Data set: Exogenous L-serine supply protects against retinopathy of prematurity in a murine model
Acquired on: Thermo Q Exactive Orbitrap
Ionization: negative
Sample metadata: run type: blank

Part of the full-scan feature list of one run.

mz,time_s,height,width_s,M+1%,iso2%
228.914,650,7.6e3,53,-,-
145.013,651,1.8e4,15,-,-
119.039,651,1.4e4,12,-,-
184.993,651,8.3e3,83,-,-
148.032,651,7.0e3,15,-,-
175.953,651,6.7e3,148,-,-
294.895,651,6.4e3,65,-,-
145.051,653,3.1e4,21,-,-
122.966,653,1.4e4,147,-,-
101.023,653,1.2e4,37,-,-
238.888,653,8.1e3,49,-,-
214.968,653,7.5e3,5,-,-
166.956,653,6.5e3,133,-,-
323.028,654,2.7e4,10,-,-
181.070,654,2.3e4,14,-,-
188.964,654,1.5e4,67,-,-
220.886,654,1.1e4,94,-,-
76.981,654,1.0e4,12,-,-
129.018,656,4.1e4,28,-,-
172.928,656,1.2e4,130,-,-
209.029,656,1.2e4,15,-,-
87.008,657,3.3e4,16,-,-
241.011,657,2.6e4,10,-,-
172.024,657,8.4e3,16,-,-
174.961,658,2.6e4,153,-,-
188.938,658,2.1e4,129,-,-
73.028,658,1.3e4,15,-,-
662.101,658,1.1e4,16,-,-
178.933,658,9.5e3,82,-,-
94.962,660,3.7e4,12,-,-
234.931,660,2.5e4,123,-,-
100.984,660,2.3e4,161,-,-
172.915,660,2.2e4,11,-,-
228.931,660,1.5e4,120,-,-
118.992,660,1.3e4,65,-,-
76.956,660,1.1e4,78,-,-
154.911,660,1.0e4,25,-,-
111.007,660,7.6e3,15,-,-
161.008,661,9.1e3,7,-,-
300.903,661,8.5e3,34,-,-
310.877,661,7.9e3,48,-,-
222.926,661,6.6e3,30,-,-
149.046,662,7.8e3,12,-,-
120.019,664,2.8e4,15,-,-
244.905,664,1.6e4,118,-,-
159.008,664,1.4e4,150,-,-
540.053,664,1.1e4,15,-,-
138.940,664,6.9e3,193,-,-
152.985,665,2.7e4,8,-,-
244.960,665,1.8e4,132,-,-
94.996,667,3.7e4,11,-,-
156.954,667,2.3e4,143,-,-
172.998,667,1.9e4,24,-,-
119.039,667,1.3e4,12,-,-
283.030,667,1.2e4,120,-,-
154.981,667,1.1e4,12,-,-
116.958,668,2.3e4,215,-,-
188.964,668,1.4e4,15,-,-
216.921,668,1.2e4,87,-,-
94.996,669,3.1e4,8,-,-
267.071,672,1.9e4,20,-,-
341.992,672,1.2e4,10,-,-
363.974,672,7.7e3,8,-,-
208.019,673,2.3e4,8,-,-
184.001,673,2.1e4,7,-,-
320.010,673,1.7e4,9,-,-
152.058,673,1.6e4,10,-,-
119.039,673,1.2e4,43,-,-
118.993,673,1.1e4,20,-,-
273.991,673,1.0e4,8,-,-
315.080,673,1.0e4,6,-,-
397.987,673,1.0e4,9,-,-
76.981,673,9.4e3,17,-,-
76.957,673,8.4e3,27,-,-
289.965,673,7.4e3,6,-,-
223.993,673,7.1e3,11,-,-
168.979,675,1.2e4,179,-,-
175.061,675,1.1e4,23,-,-
137.023,675,1.0e4,7,-,-
192.987,675,6.4e3,21,-,-
181.013,676,2.8e4,9,-,-
200.958,676,8.8e3,7,-,-
212.961,676,7.9e3,7,-,-
248.983,678,1.3e4,9,-,-
301.064,678,9.0e3,7,-,-
211.000,678,8.4e3,11,-,-
200.985,679,3.1e4,7,-,-
117.018,679,2.1e4,9,-,-
103.002,679,2.0e4,11,-,-
114.018,679,1.2e4,13,-,-
293.041,679,1.2e4,7,-,-
132.057,679,1.0e4,9,-,-
103.998,679,6.4e3,118,-,-
271.003,681,4.3e4,10,-,-
375.949,681,3.1e4,14,-,-
279.026,681,2.6e4,9,-,-
163.999,681,1.6e4,9,-,-
319.954,681,1.3e4,11,-,-
340.019,681,1.2e4,14,-,-
287.049,681,1.0e4,7,-,-
